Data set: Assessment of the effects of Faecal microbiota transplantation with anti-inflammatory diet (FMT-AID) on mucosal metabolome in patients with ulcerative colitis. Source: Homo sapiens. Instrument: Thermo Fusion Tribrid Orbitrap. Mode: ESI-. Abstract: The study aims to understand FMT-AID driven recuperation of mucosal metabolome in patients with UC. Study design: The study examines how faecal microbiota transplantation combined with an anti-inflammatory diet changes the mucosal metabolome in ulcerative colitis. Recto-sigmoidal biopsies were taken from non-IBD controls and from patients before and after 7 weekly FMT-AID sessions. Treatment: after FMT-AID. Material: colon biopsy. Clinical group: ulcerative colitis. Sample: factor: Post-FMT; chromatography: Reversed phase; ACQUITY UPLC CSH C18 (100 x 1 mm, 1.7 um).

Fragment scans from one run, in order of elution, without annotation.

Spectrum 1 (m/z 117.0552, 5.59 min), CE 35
100.9254 : 3
99.9252 : 100

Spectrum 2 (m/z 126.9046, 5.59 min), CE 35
126.9044 : 100
124.0256 : 5
71.9502 : 3
61.8901 : 3

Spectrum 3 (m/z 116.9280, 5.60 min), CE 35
116.9279 : 94
100.9254 : 3
99.9252 : 100

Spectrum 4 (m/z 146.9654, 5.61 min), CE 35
128.1030 : 6
127.1397 : 6
113.1255 : 5
102.9480 : 9
102.9373 : 7
102.9314 : 25
100.9328 : 9
89.0239 : 6
78.8699 : 7
61.9879 : 100

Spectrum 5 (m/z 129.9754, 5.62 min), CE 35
108.8848 : 10
88.0398 : 18
87.0269 : 9
73.9828 : 10
73.9205 : 8
72.0529 : 10
61.9879 : 100

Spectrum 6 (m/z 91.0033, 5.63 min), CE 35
79.6322 : 100
72.5695 : 92
71.0118 : 95
52.0253 : 90
51.2481 : 96

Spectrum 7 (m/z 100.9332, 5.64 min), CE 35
87.6706 : 82
87.3389 : 91
73.3269 : 80
73.2644 : 93
71.5395 : 85
63.3647 : 87
58.9323 : 82
57.0348 : 83
55.9508 : 100
51.2047 : 87

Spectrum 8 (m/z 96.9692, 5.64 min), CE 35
79.9568 : 91
78.9585 : 100

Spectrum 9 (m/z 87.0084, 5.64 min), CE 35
87.0082 : 100
83.4308 : 28
80.8272 : 33
79.6354 : 33
76.6977 : 31
66.3674 : 31
63.6219 : 29
53.7996 : 31
52.8163 : 30
52.0276 : 31

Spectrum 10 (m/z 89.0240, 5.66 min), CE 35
89.0239 : 100
87.1271 : 2
86.2500 : 2
77.8323 : 2
61.6827 : 2
57.0015 : 2
55.5248 : 2
50.8061 : 2

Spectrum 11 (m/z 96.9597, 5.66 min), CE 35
96.9596 : 100
79.9568 : 35
78.9585 : 42

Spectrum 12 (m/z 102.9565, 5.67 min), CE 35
95.8334 : 93
94.7488 : 100
69.7687 : 92
68.6263 : 95
65.3674 : 89
60.5738 : 81
58.0104 : 93
52.3256 : 98

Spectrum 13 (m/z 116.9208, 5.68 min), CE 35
100.9252 : 3
99.9252 : 100

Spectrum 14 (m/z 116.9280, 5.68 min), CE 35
116.9279 : 85
99.9253 : 100

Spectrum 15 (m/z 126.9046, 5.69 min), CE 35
126.9044 : 100
102.2177 : 1
97.2628 : 1
58.3983 : 1
51.1259 : 1

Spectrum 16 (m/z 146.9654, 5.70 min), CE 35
137.7841 : 97
95.6663 : 77
89.9825 : 86
83.8444 : 71
70.1555 : 81
59.8810 : 100
56.5781 : 86
53.9261 : 81

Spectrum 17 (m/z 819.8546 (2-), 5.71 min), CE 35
126.9044 : 100

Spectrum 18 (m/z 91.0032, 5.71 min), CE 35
80.8099 : 100
70.9644 : 91

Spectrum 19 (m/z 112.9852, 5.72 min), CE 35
105.0158 : 16
98.1275 : 15
68.9953 : 100
65.0173 : 16
59.0598 : 15
51.0526 : 13

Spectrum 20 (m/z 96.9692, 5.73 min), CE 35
79.9568 : 90
79.0975 : 3
78.9585 : 100

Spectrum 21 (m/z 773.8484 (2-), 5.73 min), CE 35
1336.3806 : 11
1326.7654 : 12
1098.5634 : 12
582.6664 : 11
441.3397 : 11
399.8928 : 10
224.7622 : 10
173.4720 : 12
173.4645 : 17
126.9044 : 100

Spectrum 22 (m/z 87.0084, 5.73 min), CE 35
87.0082 : 100
76.1265 : 49
61.7730 : 44
59.5837 : 44
57.3238 : 39
54.5525 : 42
53.1159 : 46
53.0198 : 53

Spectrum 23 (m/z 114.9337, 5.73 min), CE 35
114.9335 : 50
108.9167 : 24
97.9307 : 100
92.5275 : 25
92.2673 : 24
65.5269 : 25
52.1550 : 23
51.1220 : 29

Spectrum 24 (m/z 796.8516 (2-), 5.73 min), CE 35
1575.9366 : 5
1486.8669 : 5
897.4938 : 4
452.6857 : 5
377.7526 : 4
253.3507 : 4
173.4740 : 7
173.4648 : 31
158.5761 : 5
126.9044 : 100

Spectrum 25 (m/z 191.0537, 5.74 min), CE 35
180.1686 : 9
148.8137 : 13
148.8074 : 11
146.9377 : 23
102.9482 : 100
55.0332 : 7

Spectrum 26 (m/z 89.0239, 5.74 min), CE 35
89.0239 : 100
85.9125 : 2
82.3059 : 3
78.1760 : 3
70.2205 : 2
69.7957 : 2
62.6470 : 2
61.1803 : 3
54.8762 : 3
53.9548 : 2

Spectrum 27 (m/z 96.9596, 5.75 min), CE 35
96.9596 : 100
93.9636 : 1
79.9568 : 34
78.9585 : 43

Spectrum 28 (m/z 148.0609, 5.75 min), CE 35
148.0606 : 25
120.0659 : 100
112.9740 : 19
80.1012 : 18
70.0294 : 43

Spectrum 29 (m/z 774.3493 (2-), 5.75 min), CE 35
1424.8783 : 12
1205.1101 : 11
332.1662 : 12
308.8176 : 10
212.9048 : 10
188.2518 : 12
173.4709 : 73
146.5637 : 12
126.9044 : 100
108.6133 : 12

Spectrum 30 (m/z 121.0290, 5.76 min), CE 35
121.0289 : 100
92.0263 : 32

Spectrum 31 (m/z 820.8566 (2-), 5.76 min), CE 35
126.9043 : 100

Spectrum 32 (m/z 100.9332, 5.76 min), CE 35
92.7620 : 85
74.2408 : 84
73.0014 : 88
71.7218 : 96
71.6766 : 93
64.9682 : 85
59.4084 : 90
58.6270 : 100
54.1497 : 83
51.2255 : 87

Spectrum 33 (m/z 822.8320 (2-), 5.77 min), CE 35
743.5085 : 4
616.0581 : 4
187.5463 : 4
173.4709 : 7
147.0988 : 4
138.4749 : 4
126.9044 : 67
96.9596 : 100
78.9584 : 6
63.8056 : 4

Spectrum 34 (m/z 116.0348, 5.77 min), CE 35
99.9252 : 100
98.0239 : 16
55.0326 : 6

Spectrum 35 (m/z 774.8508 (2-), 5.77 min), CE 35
173.4668 : 71
148.8136 : 35
148.8075 : 53
148.8012 : 59
148.7950 : 57
148.7883 : 77
148.7822 : 50
148.7764 : 36
148.7701 : 39
126.9041 : 100

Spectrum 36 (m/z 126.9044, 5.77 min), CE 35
126.9044 : 100

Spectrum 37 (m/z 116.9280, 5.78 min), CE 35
116.9279 : 90
99.9253 : 100
73.0288 : 3

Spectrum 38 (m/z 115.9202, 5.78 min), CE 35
115.9202 : 61
99.9252 : 100
80.0032 : 6
71.6524 : 6
61.1863 : 5
56.4284 : 5
55.5224 : 5
55.2638 : 5

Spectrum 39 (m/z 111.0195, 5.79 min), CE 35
111.0191 : 100
80.5697 : 18
76.9137 : 20
65.7108 : 16
55.1332 : 18

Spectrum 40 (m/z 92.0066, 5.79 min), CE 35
88.3896 : 90
83.8060 : 100
83.3121 : 83
82.5066 : 91
69.8262 : 90
68.0866 : 80
64.0744 : 77
54.7664 : 76
53.5935 : 79
51.0843 : 73

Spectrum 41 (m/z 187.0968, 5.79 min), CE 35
179.9186 : 24
147.0365 : 24
139.0408 : 26
125.0963 : 100
80.0213 : 23
61.9494 : 26

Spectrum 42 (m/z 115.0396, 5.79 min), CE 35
97.9307 : 100
86.0486 : 13
76.9066 : 13
69.9996 : 12

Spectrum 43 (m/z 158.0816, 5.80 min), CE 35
158.0816 : 100
86.9023 : 61
74.0589 : 78
69.9102 : 63

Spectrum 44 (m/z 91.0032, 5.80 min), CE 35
84.4429 : 82
83.4130 : 85
81.1057 : 87
61.7522 : 86
57.0322 : 83
55.7053 : 100
53.5812 : 85

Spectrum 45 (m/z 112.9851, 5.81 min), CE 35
96.0119 : 14
84.9902 : 24
69.7569 : 13
68.9952 : 100
52.2165 : 12

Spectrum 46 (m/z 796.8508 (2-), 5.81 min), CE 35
1284.6100 : 8
771.0807 : 6
360.9878 : 7
173.4678 : 31
167.5587 : 7
126.9045 : 100
68.9011 : 6
59.1741 : 6
54.6858 : 6
53.0669 : 7

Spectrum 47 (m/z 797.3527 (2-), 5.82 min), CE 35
1556.5035 : 9
964.8646 : 9
754.8126 : 8
722.5905 : 8
386.4069 : 9
197.7910 : 7
173.4677 : 14
126.9044 : 100
118.9661 : 9
103.4999 : 9

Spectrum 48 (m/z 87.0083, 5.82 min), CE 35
87.0081 : 100
80.3148 : 40
77.3656 : 46
77.1757 : 42
69.9385 : 42
68.5812 : 41
67.2212 : 45
66.5999 : 39
62.1605 : 43
58.8438 : 38

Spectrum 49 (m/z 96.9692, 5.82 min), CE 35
79.9569 : 94
78.9585 : 100
75.0151 : 2

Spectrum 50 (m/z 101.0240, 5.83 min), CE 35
96.2325 : 100
90.4532 : 93
85.0651 : 93
83.7352 : 93
80.7229 : 97
66.6784 : 87
63.1978 : 84
56.5651 : 91

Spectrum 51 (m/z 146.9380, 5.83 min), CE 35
102.9313 : 89
89.0236 : 43
61.9878 : 100
54.9352 : 40

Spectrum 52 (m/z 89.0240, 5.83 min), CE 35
89.0239 : 100
81.9455 : 2
78.6164 : 2
61.6219 : 3
53.2908 : 2

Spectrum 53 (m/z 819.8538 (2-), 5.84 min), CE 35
173.4639 : 3
126.9044 : 100

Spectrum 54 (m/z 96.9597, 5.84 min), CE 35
96.9596 : 100
79.9569 : 34
78.9585 : 35
53.0565 : 1

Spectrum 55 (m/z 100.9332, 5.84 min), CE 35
77.5445 : 100
74.7540 : 95
62.9954 : 87
58.0715 : 92

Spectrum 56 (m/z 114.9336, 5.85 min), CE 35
114.9335 : 99
97.9308 : 100
84.9200 : 11
80.0793 : 10

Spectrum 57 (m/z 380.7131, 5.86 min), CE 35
364.0533 : 18
238.2223 : 17
190.0504 : 39
175.9072 : 17
147.0313 : 26
145.9300 : 17
137.0234 : 19
126.9044 : 100
74.1012 : 17
56.9935 : 17

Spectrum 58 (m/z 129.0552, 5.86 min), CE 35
119.8673 : 15
114.2142 : 22
102.6880 : 19
98.9386 : 100
92.2940 : 20
92.1994 : 21
82.3563 : 20
80.7794 : 15
66.3988 : 19

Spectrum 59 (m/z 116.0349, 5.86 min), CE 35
99.9252 : 100
98.0239 : 3

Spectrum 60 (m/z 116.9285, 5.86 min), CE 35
116.9279 : 94
99.9252 : 100

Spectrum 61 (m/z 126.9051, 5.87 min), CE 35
126.9043 : 100
124.1484 : 2
63.9770 : 1
52.9815 : 2

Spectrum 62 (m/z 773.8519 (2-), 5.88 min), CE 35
1368.8333 : 47
725.6847 : 37
236.6490 : 42
176.7713 : 49
173.4682 : 90
126.9042 : 100
119.5342 : 39
118.9090 : 45
84.1341 : 42
58.7841 : 35

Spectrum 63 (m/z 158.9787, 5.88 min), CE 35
144.0138 : 7
130.9830 : 92
102.9882 : 100
86.9932 : 14
73.0253 : 6
72.0578 : 6

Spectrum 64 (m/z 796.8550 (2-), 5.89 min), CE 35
1180.2279 : 22
173.4655 : 35
148.8082 : 34
148.8006 : 33
148.7923 : 52
148.7843 : 40
148.7753 : 31
148.7681 : 26
126.9045 : 100
61.9957 : 20

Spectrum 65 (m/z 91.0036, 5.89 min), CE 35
87.3826 : 82
78.0344 : 100
76.8400 : 82
59.2963 : 79
57.4896 : 82
50.6573 : 71
50.1350 : 75

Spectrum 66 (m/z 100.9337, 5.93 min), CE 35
95.2139 : 83
61.8256 : 82
51.2383 : 77
50.0948 : 100

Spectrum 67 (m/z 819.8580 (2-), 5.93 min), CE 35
126.9044 : 100

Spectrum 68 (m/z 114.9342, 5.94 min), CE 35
114.9334 : 100
97.9309 : 77
84.3236 : 11
83.5448 : 10
70.2495 : 10
60.7950 : 10
55.8910 : 11
54.5009 : 10
50.6131 : 10

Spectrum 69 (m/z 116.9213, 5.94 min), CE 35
100.9253 : 4
99.9252 : 100
73.0289 : 2

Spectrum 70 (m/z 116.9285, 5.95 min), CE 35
116.9279 : 89
100.9253 : 3
99.9252 : 100

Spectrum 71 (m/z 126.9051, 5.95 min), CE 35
126.9044 : 100
109.6872 : 1
59.6461 : 1

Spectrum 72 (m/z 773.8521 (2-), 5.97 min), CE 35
1211.7886 : 12
1142.5828 : 14
1119.2975 : 16
969.5087 : 13
387.3971 : 12
368.0128 : 13
294.8151 : 12
173.4692 : 100
126.9041 : 39
70.3203 : 13

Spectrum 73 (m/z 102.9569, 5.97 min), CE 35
93.2406 : 87
79.9537 : 88
74.6377 : 85
71.4349 : 100
62.5343 : 98

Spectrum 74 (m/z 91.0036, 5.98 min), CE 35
75.5199 : 82
68.5124 : 96
68.2837 : 83
59.5525 : 81
57.1372 : 100
54.3644 : 83
53.7730 : 88
51.0559 : 79

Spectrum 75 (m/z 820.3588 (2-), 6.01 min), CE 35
126.9044 : 100

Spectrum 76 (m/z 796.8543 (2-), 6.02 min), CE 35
1569.2920 : 13
1198.4041 : 12
1004.7979 : 11
939.3558 : 11
557.2787 : 12
397.7486 : 12
173.4716 : 100
173.4621 : 51
126.9043 : 71
59.5131 : 12

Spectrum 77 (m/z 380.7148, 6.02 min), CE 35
380.7119 : 9
234.4688 : 4
208.3436 : 4
201.5424 : 4
173.4714 : 11
129.6467 : 4
126.9044 : 100
109.3432 : 4
80.1503 : 5
57.2286 : 4

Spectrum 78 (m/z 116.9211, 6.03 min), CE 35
100.9252 : 3
99.9252 : 100
73.0289 : 4

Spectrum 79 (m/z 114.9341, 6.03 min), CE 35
114.9334 : 100
102.5773 : 19
97.9308 : 86
69.8024 : 18
57.6358 : 16
57.2635 : 15
51.3452 : 19
50.5384 : 15

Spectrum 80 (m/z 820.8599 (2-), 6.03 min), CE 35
126.9044 : 100

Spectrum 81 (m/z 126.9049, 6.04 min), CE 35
126.9044 : 100
122.0141 : 1
118.1605 : 1
108.8905 : 1
54.0582 : 1

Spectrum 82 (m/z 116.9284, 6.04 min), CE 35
116.9279 : 91
100.9252 : 2
99.9252 : 100
73.0289 : 3

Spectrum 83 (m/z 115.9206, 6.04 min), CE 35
115.9202 : 86
99.9253 : 100
59.0219 : 4

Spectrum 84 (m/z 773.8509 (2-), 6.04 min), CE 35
1080.0573 : 17
347.1935 : 15
233.0930 : 17
206.3073 : 19
204.4489 : 16
173.4706 : 100
169.6941 : 18
158.9088 : 15
126.9042 : 40
95.5157 : 16

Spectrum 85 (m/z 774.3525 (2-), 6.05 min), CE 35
1177.8887 : 39
944.3787 : 43
872.4280 : 43
411.6401 : 38
316.2673 : 37
288.5665 : 36
173.4718 : 100
163.0115 : 41
126.9044 : 79
93.6445 : 42

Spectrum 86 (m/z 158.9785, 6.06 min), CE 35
148.8160 : 8
148.8090 : 11
130.9830 : 100
107.9962 : 6
102.9882 : 86
96.9770 : 6
86.9932 : 18
52.0111 : 8

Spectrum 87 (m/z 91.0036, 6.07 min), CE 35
73.7982 : 89
69.6894 : 99
63.0029 : 79
62.2982 : 90
57.1056 : 85
55.1151 : 77
55.0532 : 83
52.2866 : 86
51.1580 : 91
50.8978 : 100

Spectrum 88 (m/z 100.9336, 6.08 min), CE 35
92.1580 : 86
67.5954 : 97
65.9350 : 94
64.8329 : 95
62.8935 : 90
61.1326 : 100

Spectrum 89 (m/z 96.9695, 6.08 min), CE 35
79.9569 : 80
78.9586 : 100

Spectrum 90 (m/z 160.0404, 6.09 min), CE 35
160.0394 : 56
148.8182 : 28
148.8104 : 40
147.8513 : 24
131.9836 : 85
116.9281 : 100
103.9888 : 69

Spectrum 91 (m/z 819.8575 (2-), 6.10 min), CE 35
173.4700 : 8
126.9044 : 100

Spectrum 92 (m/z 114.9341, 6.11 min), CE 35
114.9334 : 100
97.9307 : 97
91.6544 : 11
77.4727 : 9
67.9849 : 11
52.8142 : 9

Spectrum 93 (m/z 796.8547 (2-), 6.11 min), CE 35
1221.4503 : 18
1174.3009 : 16
805.9039 : 17
645.1985 : 15
426.1880 : 16
410.0905 : 16
309.9064 : 15
173.4668 : 100
126.9043 : 23
79.4871 : 15

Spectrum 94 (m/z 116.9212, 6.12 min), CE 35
100.9253 : 3
99.9252 : 100

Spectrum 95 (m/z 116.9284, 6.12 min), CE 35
116.9279 : 87
100.9253 : 4
99.9252 : 100

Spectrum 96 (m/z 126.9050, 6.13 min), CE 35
126.9044 : 100
110.0353 : 2
90.0481 : 1

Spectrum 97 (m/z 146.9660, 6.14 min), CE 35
128.0464 : 4
102.9314 : 24
100.9324 : 5
100.9251 : 10
89.0237 : 5
61.9879 : 100

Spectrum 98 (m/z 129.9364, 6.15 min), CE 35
93.9908 : 9
88.0398 : 21
83.1069 : 9
81.9478 : 10
61.9879 : 100

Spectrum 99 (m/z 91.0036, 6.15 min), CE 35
84.4688 : 86
77.1719 : 100
68.5749 : 98

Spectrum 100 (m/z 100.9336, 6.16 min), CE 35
85.7476 : 89
81.3081 : 85
74.2398 : 85
72.7677 : 90
70.9228 : 100
69.9716 : 84
61.4445 : 85
61.1377 : 95

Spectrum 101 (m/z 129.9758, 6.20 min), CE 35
109.0465 : 8
102.8873 : 8
88.0398 : 12
67.0793 : 9
61.9879 : 100

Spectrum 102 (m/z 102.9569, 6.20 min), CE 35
98.7430 : 76
65.5822 : 100
59.8900 : 83
57.6223 : 89
56.3433 : 89
53.8953 : 91
52.4406 : 89
52.1717 : 85

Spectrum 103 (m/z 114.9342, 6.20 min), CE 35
114.9334 : 99
97.9308 : 100
62.0504 : 7
61.0286 : 8

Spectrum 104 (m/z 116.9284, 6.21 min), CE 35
116.9278 : 83
100.9253 : 4
99.9252 : 100

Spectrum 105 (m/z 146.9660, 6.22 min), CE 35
142.8838 : 3
102.9484 : 4
102.9314 : 20
89.0239 : 5
61.9879 : 100

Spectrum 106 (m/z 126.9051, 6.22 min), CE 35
126.9044 : 100
123.7275 : 2
102.7989 : 2
75.7157 : 2
71.6973 : 2
61.0898 : 2
51.3660 : 2

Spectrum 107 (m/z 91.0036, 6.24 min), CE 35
86.4362 : 89
84.8741 : 89
79.5160 : 95
60.3079 : 88
57.7780 : 94
54.7781 : 100

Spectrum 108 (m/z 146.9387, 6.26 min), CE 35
119.1554 : 4
102.9478 : 5
102.9372 : 5
102.9315 : 22
61.9879 : 100

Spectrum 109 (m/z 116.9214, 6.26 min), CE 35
100.9254 : 4
99.9252 : 100

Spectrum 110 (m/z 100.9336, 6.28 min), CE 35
86.5024 : 100
78.3316 : 93
74.1380 : 93
64.3398 : 90
52.1121 : 90

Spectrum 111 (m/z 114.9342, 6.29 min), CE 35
114.9334 : 99
103.4623 : 7
103.0872 : 8
97.9307 : 100
92.8432 : 7
88.8177 : 8
86.2460 : 8
57.4636 : 7
57.1840 : 9
50.2287 : 7

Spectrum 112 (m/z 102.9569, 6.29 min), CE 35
73.0816 : 100

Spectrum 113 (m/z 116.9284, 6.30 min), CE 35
116.9279 : 100
100.9254 : 2
99.9252 : 90

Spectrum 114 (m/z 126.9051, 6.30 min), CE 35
126.9043 : 100
120.9022 : 3
117.1328 : 2
108.9594 : 3
97.1091 : 2
55.0210 : 2

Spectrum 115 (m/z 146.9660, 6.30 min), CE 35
146.9650 : 7
143.1694 : 6
122.9723 : 6
102.9369 : 6
102.9313 : 26
89.0238 : 12
86.1176 : 6
69.8879 : 6
61.9879 : 100
53.8994 : 5

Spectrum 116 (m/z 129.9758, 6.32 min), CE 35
105.5848 : 8
88.0398 : 17
82.6477 : 8
65.3191 : 8
64.1218 : 7
61.9879 : 100
60.4747 : 8

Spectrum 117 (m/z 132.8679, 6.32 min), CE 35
132.8670 : 28
115.9200 : 100
102.9313 : 18
100.9330 : 54
99.9251 : 12
96.9689 : 6
75.0084 : 5

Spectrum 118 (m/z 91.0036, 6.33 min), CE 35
84.1878 : 80
81.6158 : 100
73.8790 : 81
73.0657 : 83
61.5123 : 78
